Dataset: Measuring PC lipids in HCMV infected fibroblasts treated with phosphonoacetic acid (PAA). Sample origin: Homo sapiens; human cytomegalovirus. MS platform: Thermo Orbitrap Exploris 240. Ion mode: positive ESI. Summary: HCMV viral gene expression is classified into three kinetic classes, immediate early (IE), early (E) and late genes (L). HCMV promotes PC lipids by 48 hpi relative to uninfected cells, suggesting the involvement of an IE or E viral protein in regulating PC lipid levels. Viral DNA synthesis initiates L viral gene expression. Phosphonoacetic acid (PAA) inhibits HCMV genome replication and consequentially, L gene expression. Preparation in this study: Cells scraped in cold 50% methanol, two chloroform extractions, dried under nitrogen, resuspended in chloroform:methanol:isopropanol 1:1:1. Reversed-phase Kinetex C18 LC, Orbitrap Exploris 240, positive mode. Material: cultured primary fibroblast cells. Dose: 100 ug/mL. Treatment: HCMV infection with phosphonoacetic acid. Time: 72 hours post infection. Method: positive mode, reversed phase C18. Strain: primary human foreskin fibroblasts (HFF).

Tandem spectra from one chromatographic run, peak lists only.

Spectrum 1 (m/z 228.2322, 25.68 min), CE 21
Main peaks (>10%): 228.2320. Other peaks (<10%): 101.9340 107.1933 139.2899 158.7248 165.6405 208.9721 216.3321.

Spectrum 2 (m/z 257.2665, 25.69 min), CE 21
Main peaks (>10%): 257.2670. Other peaks (<10%): 214.9919.

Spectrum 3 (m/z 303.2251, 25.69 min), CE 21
Main peaks (>10%): 55.0232 63.0332 87.8630 102.1277 110.8903 200.2536.

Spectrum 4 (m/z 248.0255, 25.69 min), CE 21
Main peaks (>10%): 105.9317 138.0124 147.1672 175.0864 192.1693 248.0250.

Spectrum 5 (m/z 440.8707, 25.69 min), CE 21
Main peaks (>10%): 57.8890 194.7913 203.0856 225.0197 248.9785 252.7838 310.7031.

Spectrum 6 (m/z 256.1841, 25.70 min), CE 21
Main peaks (>10%): 194.0092 256.1841. Other peaks (<10%): 130.0997 229.8570.

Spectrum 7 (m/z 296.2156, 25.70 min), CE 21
Main peaks (>10%): 90.9766 125.1074 203.0851 207.1858 296.2155. Other peaks (<10%): 63.0189 67.9912 120.8823 192.0692 293.7781.

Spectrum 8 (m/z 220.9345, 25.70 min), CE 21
Main peaks (>10%): 90.9766 165.0554 203.0857 206.1980 220.9339.

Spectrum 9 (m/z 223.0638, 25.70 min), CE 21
Main peaks (>10%): 149.0234 202.0780 203.0842 214.8796 223.0641.

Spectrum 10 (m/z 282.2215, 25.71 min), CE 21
Main peaks (>10%): 65.9060 117.0942 202.0777 203.0839 246.7645 277.2144 282.2214.

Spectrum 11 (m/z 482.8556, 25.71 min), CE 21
Main peaks (>10%): 104.9394 104.9442 202.0779 203.0842 219.2087 273.9145 314.9122.

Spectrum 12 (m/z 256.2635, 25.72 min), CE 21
Main peaks (>10%): 256.2634. Other peaks (<10%): 56.0836 60.8897 79.9412 104.0110 123.0462 194.0090 202.0775 243.9543 253.8372.

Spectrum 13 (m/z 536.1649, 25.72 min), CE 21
Main peaks (>10%): 202.0779 203.0829 281.0507 299.0621 366.0117 536.1635.

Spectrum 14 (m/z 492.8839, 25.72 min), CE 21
Main peaks (>10%): 89.0996 97.0243 102.1275 158.9639 202.0775 203.0845 327.3210 328.8898 335.0488 492.8846.

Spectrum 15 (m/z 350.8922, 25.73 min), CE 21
Main peaks (>10%): 52.9904 82.9482 86.0891 91.0597 110.1147 202.0776 291.1888.

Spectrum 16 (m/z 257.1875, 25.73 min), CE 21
Main peaks (>10%): 202.0779 213.0650 218.8933 257.1873.

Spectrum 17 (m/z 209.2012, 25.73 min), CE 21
Main peaks (>10%): 202.0775 209.2012. Other peaks (<10%): 84.0949 105.0302 141.0361 149.0227.

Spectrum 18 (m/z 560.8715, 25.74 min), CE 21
Main peaks (>10%): 105.8548 198.0542 202.0780 203.0852 474.3788 549.9402.

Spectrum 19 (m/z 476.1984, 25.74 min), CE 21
Main peaks (>10%): 127.0098 127.0586 202.0776 290.3435 382.9472.

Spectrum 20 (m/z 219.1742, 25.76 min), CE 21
Main peaks (>10%): 219.1742. Other peaks (<10%): 53.7422 59.0589 71.2581 72.3695 81.7612 190.7560 216.5600.

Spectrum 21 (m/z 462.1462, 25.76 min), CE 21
Main peaks (>10%): 51.9716 123.9237 276.1924 276.9522 448.2881.

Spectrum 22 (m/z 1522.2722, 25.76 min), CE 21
Main peaks (>10%): 171.1389 171.2124 191.2243 204.3294 274.6825 333.3348 383.3477 417.1887 432.2024 625.2576 789.5003 1193.0471.

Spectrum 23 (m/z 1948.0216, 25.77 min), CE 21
Main peaks (>10%): 152.9256 255.8716 261.3130 263.4030 349.3878 372.3695 454.9785 779.4307 974.9769 996.0223 1423.3026 1452.3992 1617.9471.

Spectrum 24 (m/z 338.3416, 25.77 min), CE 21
Main peaks (>10%): 56.9403 84.9350 101.9207 102.1120 126.0917 141.1085 171.1036 173.2098 338.3408.

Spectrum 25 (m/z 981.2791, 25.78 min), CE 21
Main peaks (>10%): 175.7819 237.8195 272.7865 518.5688 628.7382 797.5510 824.2253 981.2758.

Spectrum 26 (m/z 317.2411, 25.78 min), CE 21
Main peaks (>10%): 102.1279 111.3747 112.6067 141.3473 213.5117 298.6357.

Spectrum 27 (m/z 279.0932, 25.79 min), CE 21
Main peaks (>10%): 57.0700 149.0231 167.0337 233.0607 279.0932.

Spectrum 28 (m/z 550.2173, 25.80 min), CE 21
Main peaks (>10%): 63.0865 190.0900 214.8780 392.9518.

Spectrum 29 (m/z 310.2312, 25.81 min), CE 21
Main peaks (>10%): 81.0188 89.0982 91.9721 174.8543 202.8298 203.0855 207.1855 276.2480 294.8445 310.2321.

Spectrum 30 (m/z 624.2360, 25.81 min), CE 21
Main peaks (>10%): 221.0842 239.0951 295.1036 323.9988 344.8294 369.1207 624.2350.

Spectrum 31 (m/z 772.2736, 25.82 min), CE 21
Main peaks (>10%): 111.0727 125.8397 184.1736 206.1507 239.0949 474.5571 532.1595.

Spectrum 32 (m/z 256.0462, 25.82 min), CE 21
Main peaks (>10%): 194.0093 203.0852 256.0460. Other peaks (<10%): 57.9250.

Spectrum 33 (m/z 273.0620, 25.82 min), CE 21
Main peaks (>10%): 94.0916 97.9307 102.8644 197.9204.

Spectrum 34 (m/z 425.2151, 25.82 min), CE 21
Main peaks (>10%): 79.0435 112.0207 158.9643 253.2818 288.9231 316.7064 425.2141.

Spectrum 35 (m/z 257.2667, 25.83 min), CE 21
Main peaks (>10%): 257.2665. Other peaks (<10%): 197.9269 225.2261.

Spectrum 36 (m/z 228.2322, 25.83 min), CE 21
Main peaks (>10%): 228.2322. Other peaks (<10%): 51.7129 54.4236 82.2088 90.2142 90.5557 107.8948 125.4268 138.6153 141.2861 142.6096.

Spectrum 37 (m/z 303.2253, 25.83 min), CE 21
Main peaks (>10%): 52.7496 54.7357 80.2875 94.1566 95.5165 101.6951 102.1277 136.1836 164.8473 212.4841 213.4777 228.4648 239.4834.

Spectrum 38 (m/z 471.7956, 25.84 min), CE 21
Main peaks (>10%): 114.8993 132.1252 227.1310 379.0895.

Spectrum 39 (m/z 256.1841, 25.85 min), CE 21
Main peaks (>10%): 194.0094 256.1842. Other peaks (<10%): 125.1071 203.0856 219.8669.

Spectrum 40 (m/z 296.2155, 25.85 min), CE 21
Main peaks (>10%): 90.9767 125.1074 203.0853 207.1856 296.2155. Other peaks (<10%): 61.0541 71.8825 82.0741.

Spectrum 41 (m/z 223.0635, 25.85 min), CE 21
Main peaks (>10%): 149.0231 152.0278 223.0638.

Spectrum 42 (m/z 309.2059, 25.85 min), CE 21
Main peaks (>10%): 57.0769 69.9260 79.0482 93.8560 174.9153 188.1070 309.2053.

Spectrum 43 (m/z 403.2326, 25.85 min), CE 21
Main peaks (>10%): 52.4137 64.3157 99.6228 132.4090 143.4789 158.3941 203.0852.

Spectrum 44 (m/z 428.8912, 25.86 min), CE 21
Main peaks (>10%): 98.9840 104.1007 203.0853 359.0284 428.8889.

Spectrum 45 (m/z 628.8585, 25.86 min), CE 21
Main peaks (>10%): 69.2738 70.6217 72.2162 84.8756 119.3319 134.9366 158.9641 166.3332 183.3196 203.7325.

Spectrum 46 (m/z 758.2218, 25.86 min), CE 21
Main peaks (>10%): 203.0854 239.0950 281.0509 299.0616 355.0701 359.0284 415.0363 429.0877 503.1082 758.2216. Other peaks (<10%): 149.0449 167.0553 197.1052 221.0851 225.0432 297.2863 341.0180 401.9401.

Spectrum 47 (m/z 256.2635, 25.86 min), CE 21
Main peaks (>10%): 194.0091 256.2634. Other peaks (<10%): 143.8227 203.0850.

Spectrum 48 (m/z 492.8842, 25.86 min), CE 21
Main peaks (>10%): 102.1275 158.9641 203.0853 236.2393 268.0097 346.3926 381.0948 429.4819 492.8827.

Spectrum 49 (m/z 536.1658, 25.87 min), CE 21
Main peaks (>10%): 203.0853 281.0510 299.0623 503.1074 534.4507 536.1661.

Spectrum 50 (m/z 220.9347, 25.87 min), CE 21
Main peaks (>10%): 84.9024 90.9766 108.0710 114.1176 116.8521 165.0544 180.0323 182.1808 200.1727 220.9342.

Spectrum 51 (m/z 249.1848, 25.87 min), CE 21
Main peaks (>10%): 61.8956 65.0357 100.9201 109.1344 249.1841.

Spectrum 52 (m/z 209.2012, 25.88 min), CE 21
Main peaks (>10%): 209.2011. Other peaks (<10%): 47.0001 74.9587 87.9167 103.8605 147.9812 149.0229 161.9651 202.0896.

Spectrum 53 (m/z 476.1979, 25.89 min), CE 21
Main peaks (>10%): 116.8491 158.9642 186.9461 273.2703 401.9657 469.8162.

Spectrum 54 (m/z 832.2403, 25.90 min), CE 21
Main peaks (>10%): 203.0850 221.0851 299.0623 355.0704 832.2409. Other peaks (<10%): 149.0450 175.2007 184.0435 189.2166 229.2255 281.0500 314.7142 355.0971 359.0284 415.0383 429.0888 658.1867.

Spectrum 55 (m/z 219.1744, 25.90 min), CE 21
Main peaks (>10%): 219.1743. Other peaks (<10%): 83.0243 147.1297 160.8647 186.9310.

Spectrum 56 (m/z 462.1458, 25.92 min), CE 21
Main peaks (>10%): 70.9328 106.8921 202.0782 204.1291 335.0462 427.7227 432.0320 445.1213 458.9253.

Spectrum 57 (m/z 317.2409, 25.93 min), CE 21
Main peaks (>10%): 61.0632 102.1278 202.0774 203.0824 309.3633.

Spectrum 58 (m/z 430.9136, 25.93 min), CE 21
Main peaks (>10%): 98.9842 158.9641 202.0775 414.0915.

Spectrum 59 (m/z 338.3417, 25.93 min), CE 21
Main peaks (>10%): 60.0044 65.9945 69.0094 180.1180 202.0777 256.2633 293.3546 338.3410.

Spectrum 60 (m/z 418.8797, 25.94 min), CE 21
Main peaks (>10%): 69.0396 89.8951 137.9593 184.0745 202.0775 282.9055 339.0765.
